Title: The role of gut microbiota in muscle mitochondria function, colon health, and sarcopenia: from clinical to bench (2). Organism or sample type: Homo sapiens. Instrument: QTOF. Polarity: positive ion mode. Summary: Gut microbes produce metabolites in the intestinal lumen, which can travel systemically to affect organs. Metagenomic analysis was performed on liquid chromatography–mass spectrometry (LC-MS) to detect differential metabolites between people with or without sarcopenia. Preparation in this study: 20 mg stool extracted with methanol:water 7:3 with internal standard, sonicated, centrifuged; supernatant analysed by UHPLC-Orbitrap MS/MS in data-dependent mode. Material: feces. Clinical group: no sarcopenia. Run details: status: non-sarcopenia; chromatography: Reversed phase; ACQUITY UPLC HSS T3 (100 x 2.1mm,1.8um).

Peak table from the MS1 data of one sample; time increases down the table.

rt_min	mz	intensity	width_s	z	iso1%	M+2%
1.53	246.995	4.9e2	4	-	-	-
1.53	322.186	3.5e2	6	-	-	-
1.54	213.087	4.7e2	7	-	-	-
1.54	294.145	4.4e2	6	-	-	-
1.55	94.041	4.2e2	12	-	-	-
1.55	122.965	3.2e2	5	-	-	-
1.55	195.076	3.0e2	3	-	-	-
1.56	153.041	5.2e2	5	-	-	-
1.56	126.999	3.2e2	4	-	-	-
1.57	136.931	9.6e2	37	-	-	-
1.57	69.995	6.9e2	30	-	-	-
1.57	302.206	4.8e2	5	-	-	-
1.58	53.020	6.2e2	41	-	-	-
1.58	220.137	4.6e2	6	-	-	-
1.58	96.962	3.6e2	6	-	-	-
1.59	267.134	1.1e3	6	-	-	-
1.59	184.060	7.5e2	9	-	-	-
1.59	240.123	4.0e2	10	-	-	-
1.59	166.051	3.7e2	6	-	-	-
1.59	238.107	3.6e2	5	-	-	-
1.59	255.170	3.3e2	4	-	-	-
1.60	264.089	7.2e2	4	-	-	-
1.60	131.930	6.8e2	31	-	-	-
1.60	212.128	3.9e2	5	-	-	-
1.61	241.117	3.6e2	4	-	-	-
1.62	297.145	4.4e2	5	-	-	-
1.62	61.527	3.7e2	5	-	-	-
1.62	281.149	3.1e2	4	-	-	-
1.62	145.008	7.8e2	39	-	-	-
1.62	111.984	4.6e2	31	-	-	-
1.62	115.952	3.5e2	27	-	-	-
1.62	192.066	3.5e2	3	-	-	-
1.63	312.144	1.3e3	6	-	-	-
1.63	157.974	9.3e2	41	-	-	-
1.63	125.026	6.4e2	26	-	-	-
1.63	331.197	4.3e2	4	-	-	-
1.63	91.015	3.4e2	21	-	-	-
1.63	151.122	3.3e2	4	-	-	-
1.63	237.087	3.3e2	4	-	-	-
1.64	196.144	1.0e3	5	-	-	-
1.64	141.040	7.6e2	41	-	-	-
1.64	86.061	4.6e2	9	-	-	-
1.64	189.992	3.4e2	10	-	-	-
1.64	273.180	3.0e2	2	-	-	-
1.65	142.976	1.0e3	33	-	-	-
1.65	175.028	7.4e2	40	-	-	-
1.65	331.950	3.7e2	20	-	-	-
1.66	242.150	7.6e2	5	-	-	-
1.66	112.953	6.5e2	40	-	-	-
1.66	126.066	4.8e2	3	-	-	-
1.66	168.076	4.0e2	3	-	-	-
1.66	100.944	3.9e2	27	-	-	-
1.66	196.952	3.3e2	7	-	-	-
1.66	70.992	2.6e2	2	-	-	-
1.67	284.099	6.4e2	4	-	-	-
1.67	289.939	4.5e2	20	-	-	-
1.67	177.950	4.1e2	27	-	-	-
1.67	128.951	4.0e2	30	-	-	-
1.67	212.092	3.5e2	4	-	-	-
1.67	361.170	3.3e2	3	-	-	-
1.67	159.970	2.9e2	7	-	-	-
1.67	70.981	9.6e2	37	-	-	-
1.67	113.964	6.7e2	43	-	-	-
1.67	261.163	5.3e2	6	-	-	-
1.67	272.937	3.4e2	10	-	-	-
1.67	146.137	2.7e2	6	-	-	-
1.68	182.082	4.7e2	4	-	-	-
1.69	143.019	4.6e2	48	-	-	-
1.69	278.197	4.4e2	3	-	-	-
1.69	271.165	2.4e2	4	-	-	-
1.70	199.144	1.2e3	4	-	-	-
1.70	481.188	1.1e3	7	-	-	-
1.70	171.966	7.0e2	38	-	-	-
1.70	204.123	4.6e2	4	-	-	-
1.70	94.041	3.9e2	15	-	-	-
1.70	61.527	3.3e2	5	-	-	-
1.70	122.096	3.1e2	4	-	-	-
1.71	215.139	9.6e2	19	-	-	-
1.71	231.134	9.2e2	5	-	-	-
1.71	119.035	7.2e2	4	-	-	-
1.71	118.032	7.1e2	4	-	-	-
1.71	142.954	3.8e2	20	-	-	-
1.71	90.056	2.8e2	2	-	-	-
1.71	186.035	2.7e2	8	-	-	-
1.72	170.997	1.1e3	4	-	-	-
1.72	255.170	9.0e2	4	-	-	-
1.72	211.107	5.3e2	10	-	-	-
1.72	152.986	5.0e2	5	-	-	-
1.72	157.134	4.5e2	4	-	-	-
1.72	245.982	4.2e2	3	-	-	-
1.72	281.113	7.4e2	4	-	-	-
1.72	101.060	6.1e2	5	-	-	-
1.72	171.981	5.3e2	10	-	-	-
1.72	276.109	4.1e2	5	-	-	-
1.72	69.516	2.9e2	2	-	-	-
1.73	276.107	6.5e2	4	-	-	-
1.73	241.116	5.4e2	6	-	-	-
1.73	132.958	4.0e2	39	-	-	-
1.73	56.966	3.7e2	34	-	-	-
1.73	238.144	3.3e2	3	-	-	-
